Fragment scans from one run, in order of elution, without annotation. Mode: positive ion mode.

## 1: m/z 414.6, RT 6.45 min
peak_list = {273.4: 280, 301.4: 285, 319.4: 476, 333.5: 423, 337.5: 368, 347.5: 339, 351.5: 429, 361.5: 496, 365.5: 398, 379.5: 1000, 379.6: 374, 397.5: 636, 414.6: 364, 414.6: 864}

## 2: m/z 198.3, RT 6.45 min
peak_list = {124.2: 1000, 138.2: 223, 166.3: 90, 198.3: 355}

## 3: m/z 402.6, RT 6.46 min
peak_list = {261.4: 282, 279.4: 251, 289.4: 457, 307.4: 493, 321.5: 494, 325.5: 256, 335.4: 483, 339.5: 418, 349.5: 475, 353.5: 382, 367.5: 1000, 385.5: 501, 402.6: 961, 402.7: 447}

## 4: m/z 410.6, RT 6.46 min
peak_list = {317.4: 438, 317.5: 364, 331.4: 363, 331.5: 422, 335.4: 370, 349.5: 590, 359.5: 541, 363.5: 469, 377.5: 944, 377.5: 1000, 380.5: 371, 394.5: 388, 395.5: 937, 395.6: 855}

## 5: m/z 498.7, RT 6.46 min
peak_list = {403.5: 509, 417.6: 382, 431.6: 488, 435.6: 379, 445.6: 528, 445.6: 635, 449.6: 381, 463.6: 1000, 463.7: 688, 464.6: 448, 481.6: 678, 481.7: 389, 482.7: 396, 498.7: 435}

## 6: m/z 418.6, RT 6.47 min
peak_list = {277.4: 196, 305.4: 270, 323.4: 340, 337.5: 289, 351.5: 386, 355.5: 249, 365.5: 301, 369.5: 224, 383.5: 606, 401.5: 228, 418.6: 224, 418.6: 251, 418.6: 1000, 418.7: 720}

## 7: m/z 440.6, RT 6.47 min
peak_list = {345.5: 424, 359.5: 428, 373.5: 323, 377.5: 241, 377.5: 346, 387.5: 467, 391.5: 326, 405.5: 472, 405.6: 1000, 423.5: 409, 423.6: 761, 440.6: 392, 440.6: 506, 440.7: 290}

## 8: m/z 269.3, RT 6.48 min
peak_list = {58.1: 1000, 85.1: 82, 109.2: 108, 123.2: 200, 125.2: 110, 143.2: 124, 165.3: 131, 169.3: 123, 205.3: 86, 209.3: 91, 224.2: 537, 237.3: 87, 251.4: 84, 269.3: 136}

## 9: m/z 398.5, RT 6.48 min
peak_list = {187.3: 476, 303.4: 455, 317.5: 486, 321.5: 275, 331.4: 293, 335.5: 490, 345.5: 425, 349.5: 336, 363.5: 1000, 366.5: 308, 381.5: 429, 381.5: 791, 398.5: 362, 398.6: 425}

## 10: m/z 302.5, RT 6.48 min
peak_list = {111.2: 26, 161.3: 15, 175.2: 30, 189.3: 38, 193.3: 48, 207.3: 41, 214.4: 76, 225.3: 26, 229.4: 178, 235.3: 146, 253.4: 98, 302.4: 35, 302.5: 17, 302.5: 1000}

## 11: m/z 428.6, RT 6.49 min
peak_list = {287.4: 228, 315.4: 307, 333.5: 381, 347.5: 427, 361.5: 386, 365.5: 233, 365.5: 316, 375.5: 504, 379.5: 312, 393.5: 554, 393.5: 1000, 411.5: 374, 411.6: 647, 428.6: 273}

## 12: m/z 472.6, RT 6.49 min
peak_list = {331.4: 323, 359.5: 352, 377.5: 427, 391.5: 488, 405.5: 495, 405.6: 323, 409.6: 423, 419.5: 527, 419.6: 728, 423.5: 372, 437.6: 1000, 437.6: 937, 455.6: 549, 455.6: 341}

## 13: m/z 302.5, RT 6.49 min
peak_list = {111.2: 25, 175.2: 29, 189.3: 39, 193.3: 44, 207.3: 46, 214.4: 73, 225.3: 30, 229.4: 171, 235.3: 144, 253.4: 125, 267.4: 21, 302.4: 32, 302.5: 22, 302.5: 1000}

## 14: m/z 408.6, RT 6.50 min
peak_list = {173.5: 151, 285.4: 170, 327.4: 161, 345.5: 220, 373.5: 287, 373.5: 233, 376.5: 186, 390.5: 200, 391.5: 497, 391.6: 204, 408.5: 250, 408.6: 578, 408.6: 416, 408.6: 1000}

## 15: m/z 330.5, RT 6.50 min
peak_list = {86.2: 765, 146.3: 512, 157.3: 426, 185.3: 238, 235.3: 261, 253.4: 237, 267.4: 300, 281.4: 267, 295.4: 468, 295.4: 242, 313.4: 363, 330.5: 321, 330.5: 1000, 330.6: 590}

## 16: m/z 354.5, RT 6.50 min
peak_list = {231.3: 416, 259.4: 395, 277.4: 360, 291.4: 470, 319.4: 531, 319.5: 723, 322.4: 664, 336.5: 473, 337.5: 1000, 337.5: 712, 354.5: 708, 354.5: 889, 354.6: 671, 354.6: 458}

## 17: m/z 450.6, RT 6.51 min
peak_list = {345.5: 251, 363.6: 264, 387.5: 189, 415.6: 259, 415.6: 222, 419.6: 190, 432.6: 293, 433.6: 444, 433.6: 260, 434.6: 1000, 450.6: 646, 450.7: 638, 450.7: 708, 450.7: 194}

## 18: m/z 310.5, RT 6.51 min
peak_list = {161.3: 187, 190.3: 378, 205.3: 152, 218.3: 612, 233.3: 153, 246.4: 985, 275.4: 222, 278.4: 230, 278.4: 900, 293.4: 432, 310.4: 286, 310.5: 1000, 310.5: 321, 310.5: 558}

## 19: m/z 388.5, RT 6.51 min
peak_list = {86.2: 90, 197.3: 181, 215.4: 231, 225.3: 113, 243.4: 85, 293.4: 87, 311.4: 92, 325.5: 109, 335.5: 78, 353.5: 149, 353.5: 103, 388.6: 118, 388.6: 1000, 388.7: 818}

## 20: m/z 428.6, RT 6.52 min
peak_list = {315.4: 312, 333.5: 357, 347.5: 439, 361.5: 345, 365.5: 343, 365.5: 329, 375.5: 528, 379.5: 235, 379.5: 303, 393.5: 473, 393.5: 1000, 411.5: 425, 411.6: 606, 428.6: 272}

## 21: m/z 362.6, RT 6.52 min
peak_list = {146.2: 38, 257.3: 143, 257.4: 27, 272.5: 65, 299.4: 37, 302.5: 26, 327.4: 28, 327.5: 28, 331.5: 110, 362.5: 29, 362.5: 71, 362.6: 98, 362.6: 1000, 362.6: 31}

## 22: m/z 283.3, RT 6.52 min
peak_list = {60.1: 148, 143.2: 159, 224.2: 1000, 283.3: 175}

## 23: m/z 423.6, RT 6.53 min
peak_list = {89.1: 729, 133.2: 532, 389.5: 707, 389.5: 1000, 391.5: 509, 405.6: 594, 406.6: 848, 406.6: 429, 407.5: 763, 407.6: 890, 423.5: 639, 423.6: 773, 423.6: 753, 423.7: 422}

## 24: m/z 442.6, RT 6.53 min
peak_list = {329.4: 271, 347.5: 342, 361.5: 417, 361.5: 317, 375.5: 318, 379.5: 446, 389.5: 270, 389.5: 511, 393.5: 383, 407.5: 1000, 407.6: 834, 425.6: 687, 425.6: 448, 442.6: 334}

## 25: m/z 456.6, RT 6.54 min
peak_list = {315.4: 238, 343.5: 286, 361.5: 390, 375.5: 445, 389.5: 379, 393.5: 361, 403.5: 463, 403.6: 304, 407.5: 353, 421.6: 1000, 421.6: 448, 422.6: 240, 439.6: 673, 456.6: 360}

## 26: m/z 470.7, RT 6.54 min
peak_list = {357.5: 299, 375.5: 317, 389.5: 376, 403.5: 419, 407.6: 275, 417.6: 502, 421.6: 313, 435.6: 426, 435.6: 1000, 435.6: 309, 436.6: 277, 453.6: 270, 453.6: 587, 470.7: 369}

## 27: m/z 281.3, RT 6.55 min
peak_list = {60.1: 145, 143.2: 172, 222.2: 1000, 281.3: 192}

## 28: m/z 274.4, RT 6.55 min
peak_list = {101.2: 438, 111.2: 300, 111.2: 386, 113.2: 1000, 147.3: 183, 151.3: 262, 169.3: 225, 175.3: 359, 193.3: 911, 211.3: 515, 221.3: 537, 239.4: 917, 257.4: 541, 274.5: 222}

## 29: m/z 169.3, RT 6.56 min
peak_list = {55.1: 131, 57.1: 86, 67.1: 121, 79.1: 87, 81.2: 357, 91.1: 68, 95.1: 144, 95.2: 489, 99.2: 57, 109.2: 250, 123.2: 358, 137.2: 72, 141.2: 1000, 169.3: 174}

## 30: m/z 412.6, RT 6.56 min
peak_list = {317.4: 400, 317.5: 365, 331.5: 394, 349.5: 545, 349.5: 398, 359.5: 543, 363.5: 498, 377.5: 847, 377.5: 1000, 380.5: 354, 395.5: 951, 395.6: 716, 412.6: 691, 412.6: 414}

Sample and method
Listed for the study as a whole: Synechococcus, environmental samples
Mass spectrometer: Orbitrap ID-X
Method: Orbitrap ID-X, positive mode, MS2
Extract: PPL solid-phase extraction
Dataset: DOM Interlab-LCMS 2021 - lab13
Keywords: DOM, Interlab study
Accession: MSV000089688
